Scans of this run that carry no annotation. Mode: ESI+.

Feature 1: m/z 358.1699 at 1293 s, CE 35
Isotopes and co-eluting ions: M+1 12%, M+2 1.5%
114.983 (72), 126.988 (68), 162.961 (51), 180.040 (50), 198.188 (54), 209.146 (40), 209.828 (45), 212.129 (71), 228.007 (37), 231.151 (37), 253.924 (34), 256.118 (96), 260.871 (125), 271.089 (218), 272.044 (112), 276.327 (72), 288.844 (116), 294.298 (999), 295.233 (480), 296.035 (620), 297.024 (490), 302.034 (51), 306.951 (64), 314.023 (147), 316.128 (32), 316.747 (38), 322.979 (31), 323.897 (47), 324.907 (705), 337.251 (133), 341.361 (340), 342.271 (622), 343.064 (749), 351.381 (44)

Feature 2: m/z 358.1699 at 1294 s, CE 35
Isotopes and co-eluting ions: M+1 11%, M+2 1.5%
114.950 (95), 127.148 (34), 178.938 (53), 208.905 (138), 210.046 (55), 211.151 (40), 226.001 (58), 229.281 (38), 229.930 (37), 255.001 (35), 258.873 (332), 259.785 (367), 292.953 (60), 294.161 (444), 294.874 (999), 295.984 (982), 301.994 (41), 313.073 (146), 314.980 (42), 338.343 (32), 341.212 (200), 341.829 (764), 343.098 (41)

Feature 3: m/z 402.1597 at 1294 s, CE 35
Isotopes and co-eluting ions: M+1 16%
162.939 (42), 208.900 (42), 303.104 (34), 320.326 (146), 321.044 (443), 338.264 (166), 339.013 (999), 384.276 (32)

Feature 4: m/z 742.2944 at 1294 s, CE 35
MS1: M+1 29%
461.806 (531), 572.222 (999)

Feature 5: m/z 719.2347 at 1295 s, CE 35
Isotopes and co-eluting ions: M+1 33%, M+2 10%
247.081 (234), 332.082 (183), 402.189 (427), 572.372 (430), 588.112 (166), 674.515 (999)

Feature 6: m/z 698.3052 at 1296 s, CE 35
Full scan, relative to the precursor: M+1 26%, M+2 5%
476.559 (999), 565.222 (707), 613.241 (422), 678.591 (733)

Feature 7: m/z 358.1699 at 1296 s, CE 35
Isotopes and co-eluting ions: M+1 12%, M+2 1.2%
114.949 (144), 150.960 (37), 163.043 (60), 208.792 (33), 259.025 (207), 259.941 (300), 294.165 (702), 294.974 (999), 296.012 (680), 313.032 (201), 340.306 (473), 341.075 (584), 341.943 (378), 349.743 (62)

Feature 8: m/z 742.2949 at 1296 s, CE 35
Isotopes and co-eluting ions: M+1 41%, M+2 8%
363.031 (801), 452.662 (999)

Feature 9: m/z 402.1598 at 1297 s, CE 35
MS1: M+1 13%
162.917 (49), 302.875 (46), 319.722 (33), 320.348 (50), 320.961 (524), 338.314 (142), 339.013 (999), 384.732 (53)

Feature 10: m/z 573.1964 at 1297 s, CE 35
217.054 (66), 270.995 (41), 282.950 (42), 319.121 (93), 365.031 (999), 395.259 (33), 441.167 (127), 444.050 (84), 555.422 (38)

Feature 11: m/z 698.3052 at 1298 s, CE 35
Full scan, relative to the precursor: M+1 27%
358.851 (205), 491.079 (219), 567.114 (163), 570.317 (999), 600.773 (463), 652.102 (183), 653.563 (243), 663.511 (519)

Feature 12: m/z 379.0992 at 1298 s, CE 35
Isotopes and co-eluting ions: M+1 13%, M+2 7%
129.040 (90), 147.121 (106), 195.221 (79), 195.899 (66), 230.264 (35), 234.150 (117), 247.115 (999), 248.804 (59), 250.131 (36), 265.094 (130), 271.924 (40), 273.111 (81), 276.209 (177), 277.031 (248), 279.166 (64), 289.138 (178), 313.204 (108), 316.116 (96), 317.335 (36), 319.166 (68), 321.294 (110), 323.386 (175), 331.226 (79), 332.999 (36), 334.227 (265), 342.156 (55), 350.816 (123), 361.310 (359), 362.290 (305)

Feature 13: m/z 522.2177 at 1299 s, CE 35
164.907 (150), 182.073 (999), 314.137 (38), 352.192 (100), 362.914 (49), 393.014 (98)

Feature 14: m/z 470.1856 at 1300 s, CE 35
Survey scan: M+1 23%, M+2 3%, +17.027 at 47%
261.822 (53), 276.014 (106), 295.129 (30), 335.938 (77), 337.666 (35), 338.278 (38), 360.088 (55), 378.078 (182), 424.169 (999)

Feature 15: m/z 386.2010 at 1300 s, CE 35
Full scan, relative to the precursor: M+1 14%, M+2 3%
115.076 (100), 145.185 (33), 171.993 (50), 178.129 (147), 178.824 (81), 209.101 (58), 214.802 (89), 229.121 (71), 254.095 (161), 258.122 (297), 259.031 (348), 282.219 (53), 286.698 (31), 294.201 (233), 295.034 (999), 311.858 (42), 315.089 (38), 322.286 (68), 323.001 (30), 325.822 (37), 330.147 (98), 340.403 (350), 341.221 (74), 342.151 (111), 342.838 (58), 363.239 (123), 367.072 (44), 368.274 (184), 369.055 (53)

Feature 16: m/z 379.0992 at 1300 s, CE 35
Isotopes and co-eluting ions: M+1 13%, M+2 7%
176.846 (33), 179.184 (41), 189.243 (37), 195.227 (59), 197.124 (140), 201.077 (79), 209.124 (65), 212.119 (50), 215.152 (50), 216.034 (103), 216.746 (54), 247.078 (999), 248.946 (87), 250.163 (78), 254.973 (37), 259.923 (55), 265.175 (69), 266.979 (55), 276.226 (326), 277.048 (353), 294.171 (53), 305.281 (283), 306.989 (159), 312.768 (392), 317.195 (98), 319.212 (151), 322.136 (130), 322.863 (31), 324.302 (55), 331.997 (74), 332.936 (111), 335.157 (37), 343.317 (35), 350.994 (54), 360.108 (343), 361.207 (882)

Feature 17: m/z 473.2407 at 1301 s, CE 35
259.062 (60), 264.027 (483), 265.037 (134), 279.227 (30), 287.113 (91), 295.190 (82), 301.803 (54), 302.879 (87), 325.103 (218), 353.094 (50), 365.055 (30), 367.194 (33), 369.220 (999), 369.923 (57), 381.166 (101), 395.110 (136), 396.054 (114), 397.317 (32), 425.922 (57), 427.091 (334), 455.101 (109)

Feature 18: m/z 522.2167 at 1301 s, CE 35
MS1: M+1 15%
165.059 (82), 181.978 (999), 352.171 (125), 363.054 (34), 393.358 (42), 504.000 (71), 505.091 (33)

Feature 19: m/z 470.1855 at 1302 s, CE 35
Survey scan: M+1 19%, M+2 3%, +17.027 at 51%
262.026 (56), 276.034 (75), 322.130 (32), 337.939 (57), 360.174 (64), 378.037 (140), 387.881 (34), 424.090 (999)

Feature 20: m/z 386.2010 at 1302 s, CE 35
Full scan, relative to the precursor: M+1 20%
109.126 (58), 114.838 (946), 132.873 (96), 145.084 (108), 160.939 (92), 162.161 (62), 163.109 (140), 178.063 (298), 179.081 (132), 209.255 (108), 241.071 (137), 247.250 (94), 254.315 (258), 269.139 (40), 273.179 (192), 281.932 (274), 289.016 (90), 294.350 (602), 295.197 (999), 296.134 (285), 297.130 (99), 312.122 (89), 313.273 (57), 314.718 (152), 316.349 (55), 321.221 (135), 322.988 (231), 324.308 (79), 339.263 (198), 341.155 (290), 343.798 (109), 344.802 (214), 357.879 (274), 366.344 (512), 368.123 (702), 370.774 (330)

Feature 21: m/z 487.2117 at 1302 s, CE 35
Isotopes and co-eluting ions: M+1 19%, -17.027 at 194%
147.058 (999), 220.989 (153), 279.147 (66), 301.312 (83), 316.815 (125), 355.369 (91), 368.290 (40), 371.100 (40), 395.140 (36), 397.183 (488), 413.269 (36), 422.853 (79), 441.402 (213), 478.246 (127)

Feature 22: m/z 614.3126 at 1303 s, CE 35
253.939 (80), 308.263 (199), 355.307 (498), 356.331 (999), 391.148 (394), 443.864 (164), 480.559 (175), 481.404 (107), 484.440 (169), 485.320 (107), 499.466 (284), 520.136 (157), 523.187 (142), 550.141 (116), 552.404 (105), 568.271 (175), 596.149 (59)

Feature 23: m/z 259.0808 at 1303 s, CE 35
129.136 (71), 129.959 (999), 213.140 (32), 218.104 (32), 240.086 (54), 241.123 (108)

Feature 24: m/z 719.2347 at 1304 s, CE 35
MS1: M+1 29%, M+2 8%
247.054 (488), 268.009 (777), 395.363 (999), 587.193 (287)

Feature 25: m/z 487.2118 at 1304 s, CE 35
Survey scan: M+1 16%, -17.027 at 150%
146.064 (125), 147.160 (999), 159.082 (30), 253.243 (35), 272.331 (37), 279.002 (136), 311.119 (56), 318.127 (45), 358.094 (54), 397.321 (56), 399.370 (110), 408.808 (65), 421.480 (185), 441.333 (66), 446.009 (40), 462.926 (35), 468.547 (94), 469.304 (74)

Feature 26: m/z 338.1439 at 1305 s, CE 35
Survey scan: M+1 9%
130.063 (999), 162.978 (31), 202.026 (56), 208.934 (33), 291.834 (455), 293.754 (34), 319.931 (93), 320.913 (39)

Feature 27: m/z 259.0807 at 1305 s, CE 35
129.943 (999), 240.200 (38), 241.131 (204)

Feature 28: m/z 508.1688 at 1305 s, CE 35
276.202 (90), 314.254 (57), 332.260 (425), 361.132 (40), 362.149 (70), 379.205 (999), 490.211 (99)

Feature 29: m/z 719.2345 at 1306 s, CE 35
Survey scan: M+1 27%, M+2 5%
394.857 (292), 485.492 (339), 539.615 (234), 567.069 (337), 584.921 (318), 614.068 (210), 621.333 (436), 623.309 (268), 630.168 (999), 683.349 (161)

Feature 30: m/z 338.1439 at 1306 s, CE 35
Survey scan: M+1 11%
129.965 (999), 162.977 (52), 202.080 (52), 208.903 (68), 277.019 (39), 292.115 (391), 293.985 (67), 297.140 (42), 303.291 (55), 320.237 (108), 321.299 (31)

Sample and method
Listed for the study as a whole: Petroselinum crispum, blank sample
Mass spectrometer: LTQ-FT (Thermo Fisher Scientific)
Run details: treatment: cultivation shelf grown; tissue: root; cultivar: Paramount; organism: Petroselinum crispum
Title: LC-MS analysis of parsley
